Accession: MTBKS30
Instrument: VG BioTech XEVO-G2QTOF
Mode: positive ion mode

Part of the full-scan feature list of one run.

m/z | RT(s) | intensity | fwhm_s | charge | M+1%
840.842 | 47 | 5.6e2 | 2 | - | -
670.868 | 47 | 4.3e2 | 1 | - | -
586.879 | 47 | 4.1e2 | 1 | 1 | 58
740.856 | 47 | 4.0e2 | 2 | - | -
784.854 | 47 | 3.9e2 | 3 | - | -
525.914 | 47 | 1.0e3 | 1 | - | -
228.969 | 47 | 8.9e2 | 1 | - | -
125.986 | 47 | 7.4e2 | 2 | - | -
216.951 | 47 | 6.2e2 | 2 | - | -
812.858 | 47 | 5.6e2 | 3 | 2 | 49
84.959 | 47 | 3.8e2 | 1 | - | -
398.904 | 47 | 5.6e2 | 0 | - | -
387.929 | 47 | 4.2e2 | 2 | - | -
724.862 | 47 | 3.9e2 | 2 | - | -
754.851 | 47 | 7.7e2 | 1 | - | -
615.887 | 47 | 4.7e2 | 1 | 1 | 51
739.863 | 47 | 3.7e2 | 1 | - | -
644.891 | 47 | 5.9e2 | 1 | - | -
841.841 | 47 | 5.1e2 | 1 | - | -
698.862 | 47 | 4.6e2 | 1 | - | -
106.007 | 47 | 4.4e2 | 1 | - | -
312.920 | 47 | 5.2e2 | 2 | - | -
500.902 | 47 | 3.8e2 | 1 | - | -
239.965 | 47 | 3.8e2 | 1 | - | -
227.990 | 47 | 5.9e2 | 1 | - | -
130.086 | 47 | 4.2e2 | 1 | - | -
522.824 | 48 | 4.2e2 | 1 | - | -
436.866 | 48 | 4.2e2 | 1 | - | -
134.993 | 48 | 3.9e2 | 1 | - | -
266.929 | 48 | 4.5e2 | 0 | - | -
406.862 | 48 | 4.2e2 | 0 | - | -
408.857 | 48 | 3.8e2 | 1 | - | -
520.831 | 48 | 6.5e2 | 1 | - | -
604.769 | 48 | 9.6e2 | 0 | 1 | 31
688.731 | 48 | 6.7e2 | 1 | - | -
686.737 | 48 | 6.5e2 | 1 | - | -
522.812 | 48 | 6.0e2 | 1 | - | -
770.689 | 48 | 5.4e2 | 0 | 1 | 37
940.613 | 48 | 3.8e2 | 1 | - | -
521.795 | 48 | 3.6e2 | 1 | - | -
938.609 | 48 | 4.0e2 | 1 | - | -
940.626 | 48 | 4.0e2 | 1 | - | -
1108.542 | 48 | 3.9e2 | 1 | - | -
1024.579 | 48 | 3.7e2 | 1 | - | -
742.674 | 48 | 1.0e3 | 1 | 1 | 22
576.748 | 48 | 4.5e2 | 1 | - | -
854.648 | 48 | 4.0e2 | 1 | - | -
660.720 | 49 | 4.1e2 | 1 | - | -
1022.566 | 49 | 3.9e2 | 1 | - | -
908.597 | 49 | 8.3e2 | 1 | - | -
994.562 | 49 | 8.2e2 | 1 | - | -
826.642 | 49 | 6.7e2 | 1 | - | -
1078.518 | 49 | 5.8e2 | 1 | - | -
660.708 | 49 | 5.2e2 | 0 | - | -
992.538 | 49 | 3.9e2 | 1 | - | -
1330.403 | 49 | 3.6e2 | 1 | 1 | 76
574.751 | 49 | 1.0e3 | 1 | - | -
910.595 | 49 | 9.6e2 | 1 | 1 | 19
492.785 | 49 | 4.8e2 | 1 | - | -
1076.509 | 49 | 4.2e2 | 0 | 1 | 52
1046.489 | 49 | 7.3e2 | 0 | 1 | 89
992.554 | 49 | 5.5e2 | 1 | 1 | 56
1062.504 | 49 | 4.2e2 | 1 | - | -
979.550 | 49 | 4.1e2 | 1 | - | -
1130.458 | 49 | 7.2e2 | 1 | 1 | 56
1104.485 | 49 | 5.1e2 | 1 | - | -
1384.332 | 49 | 4.5e2 | 1 | - | -
1021.520 | 49 | 4.5e2 | 1 | - | -
1005.529 | 49 | 4.0e2 | 1 | - | -
1258.398 | 49 | 3.9e2 | 1 | 1 | 104
937.555 | 49 | 3.8e2 | 1 | - | -
798.616 | 49 | 3.6e2 | 1 | - | -
796.621 | 49 | 9.6e2 | 1 | - | -
922.557 | 49 | 4.7e2 | 1 | 1 | 68
1470.320 | 49 | 4.5e2 | 1 | - | -
1048.493 | 49 | 9.6e2 | 1 | 1 | 55
1134.456 | 49 | 7.5e2 | 1 | 1 | 43
1052.465 | 49 | 6.6e2 | 1 | 1 | 39
1089.487 | 49 | 6.6e2 | 1 | - | -
964.557 | 49 | 5.6e2 | 1 | - | -
1005.508 | 49 | 5.6e2 | 1 | 1 | 75
882.568 | 49 | 4.9e2 | 1 | - | -
879.566 | 49 | 4.8e2 | 1 | - | -
376.806 | 49 | 1.0e3 | 1 | - | -
1214.409 | 49 | 5.9e2 | 1 | 1 | 64
1133.461 | 49 | 5.1e2 | 1 | - | -
1008.502 | 49 | 4.8e2 | 1 | - | -
720.604 | 49 | 3.9e2 | 1 | - | -
1090.477 | 49 | 6.2e2 | 1 | - | -
1220.378 | 49 | 5.6e2 | 1 | - | -
1300.365 | 49 | 5.4e2 | 1 | - | -
970.481 | 49 | 5.0e2 | 2 | - | -
921.543 | 49 | 4.3e2 | 1 | - | -
1137.430 | 49 | 4.2e2 | 0 | - | -
1218.406 | 49 | 3.6e2 | 1 | - | -
796.610 | 50 | 1.0e3 | 1 | - | -
884.545 | 50 | 8.3e2 | 1 | - | -
963.532 | 50 | 8.1e2 | 1 | - | -
968.496 | 50 | 7.5e2 | 1 | - | -
1136.412 | 50 | 5.1e2 | 1 | - | -
1306.348 | 50 | 3.9e2 | 1 | - | -
800.578 | 50 | 1.1e3 | 1 | - | -
466.726 | 50 | 1.0e3 | 1 | - | -
459.774 | 50 | 7.6e2 | 2 | - | -
210.881 | 50 | 7.3e2 | 2 | - | -
1138.414 | 50 | 6.3e2 | 1 | 1 | 46
1304.350 | 50 | 5.4e2 | 1 | - | -
1046.481 | 50 | 5.4e2 | 1 | - | -
1056.449 | 50 | 4.8e2 | 1 | - | -
888.531 | 50 | 4.3e2 | 1 | - | -
802.570 | 50 | 1.0e3 | 1 | - | -
298.802 | 50 | 1.0e3 | 2 | - | -
886.526 | 50 | 9.3e2 | 1 | - | -
550.684 | 50 | 7.2e2 | 2 | - | -
970.509 | 50 | 5.8e2 | 1 | - | -
718.612 | 50 | 9.8e2 | 1 | - | -
870.541 | 50 | 6.1e2 | 1 | - | -
702.625 | 50 | 5.0e2 | 1 | - | -
706.589 | 50 | 3.8e2 | 1 | - | -
1140.416 | 50 | 3.8e2 | 1 | - | -
616.671 | 50 | 5.5e2 | 1 | - | -
954.501 | 50 | 5.2e2 | 1 | - | -
364.779 | 50 | 4.7e2 | 1 | - | -
1044.439 | 50 | 4.3e2 | 1 | - | -
786.590 | 50 | 4.3e2 | 1 | - | -
792.534 | 50 | 4.1e2 | 1 | - | -
536.694 | 50 | 8.0e2 | 1 | - | -
382.079 | 50 | 7.2e2 | 1 | - | -
462.764 | 50 | 6.0e2 | 1 | - | -
210.884 | 50 | 5.8e2 | 1 | - | -
868.540 | 50 | 4.1e2 | 1 | - | -
700.629 | 50 | 3.9e2 | 1 | - | -
517.807 | 50 | 3.6e2 | 1 | - | -
351.879 | 50 | 3.6e2 | 1 | - | -
349.885 | 50 | 8.6e2 | 1 | - | -
284.812 | 50 | 6.1e2 | 1 | - | -
874.507 | 50 | 4.5e2 | 1 | - | -
370.737 | 50 | 8.8e2 | 1 | - | -
452.737 | 50 | 5.1e2 | 1 | - | -
790.544 | 50 | 5.1e2 | 1 | - | -
708.580 | 50 | 4.8e2 | 1 | - | -
952.510 | 50 | 4.4e2 | 1 | - | -
198.853 | 50 | 4.2e2 | 1 | - | -
876.511 | 50 | 4.2e2 | 1 | - | -
331.874 | 51 | 7.6e2 | 1 | - | -
526.669 | 51 | 6.7e2 | 1 | - | -
454.702 | 51 | 5.7e2 | 1 | - | -
456.700 | 51 | 5.2e2 | 1 | - | -
624.608 | 51 | 4.7e2 | 1 | - | -
522.675 | 51 | 1.1e3 | 1 | - | -
196.856 | 51 | 9.4e2 | 1 | - | -
272.786 | 51 | 7.7e2 | 1 | - | -
183.962 | 51 | 6.8e2 | 1 | - | -
465.041 | 51 | 6.6e2 | 1 | - | -
440.711 | 51 | 6.1e2 | 1 | - | -
390.913 | 51 | 5.3e2 | 1 | - | -
306.950 | 51 | 5.2e2 | 1 | - | -
183.958 | 51 | 6.4e2 | 1 | - | -
514.641 | 51 | 6.2e2 | 1 | - | -
438.714 | 51 | 5.0e2 | 1 | - | -
286.772 | 51 | 4.8e2 | 1 | - | -
538.662 | 51 | 4.4e2 | 1 | - | -
251.031 | 51 | 4.2e2 | 2 | - | -
270.790 | 51 | 9.7e2 | 1 | - | -
372.734 | 51 | 8.7e2 | 1 | - | -
321.842 | 51 | 7.3e2 | 1 | - | -
195.977 | 51 | 6.7e2 | 0 | - | -
214.048 | 51 | 7.3e2 | 2 | - | -
224.989 | 51 | 5.8e2 | 1 | - | -
260.764 | 51 | 4.9e2 | 0 | - | -
338.690 | 51 | 3.7e2 | 1 | - | -
222.028 | 51 | 6.9e2 | 1 | - | -
362.706 | 51 | 6.1e2 | 1 | - | -
262.759 | 51 | 5.6e2 | 1 | - | -
286.782 | 51 | 5.5e2 | 1 | - | -
360.708 | 51 | 5.4e2 | 1 | - | -
288.776 | 51 | 5.2e2 | 1 | - | -
279.045 | 51 | 4.9e2 | 1 | - | -
421.791 | 51 | 4.8e2 | 1 | - | -
334.696 | 51 | 3.9e2 | 0 | - | -
173.128 | 51 | 1.1e3 | 1 | - | -
167.022 | 51 | 8.8e2 | 1 | - | -
435.810 | 51 | 6.3e2 | 1 | - | -
142.086 | 52 | 1.0e3 | 2 | - | -
383.837 | 52 | 6.8e2 | 1 | - | -
106.050 | 52 | 5.7e2 | 2 | - | -
386.717 | 52 | 5.4e2 | 1 | - | -
176.092 | 52 | 8.2e2 | 2 | - | -
386.723 | 52 | 6.8e2 | 1 | - | -
263.925 | 52 | 4.7e2 | 1 | - | -
455.015 | 52 | 4.6e2 | 2 | - | -
176.884 | 52 | 4.3e2 | 1 | - | -
397.854 | 52 | 1.0e3 | 1 | - | -
394.980 | 52 | 7.3e2 | 2 | - | -
348.770 | 52 | 6.9e2 | 1 | - | -
225.972 | 52 | 4.2e2 | 2 | - | -
286.142 | 52 | 7.6e2 | 1 | - | -
81.033 | 52 | 8.9e2 | 2 | - | -
279.049 | 52 | 8.6e2 | 2 | - | -
88.040 | 52 | 5.3e2 | 1 | - | -
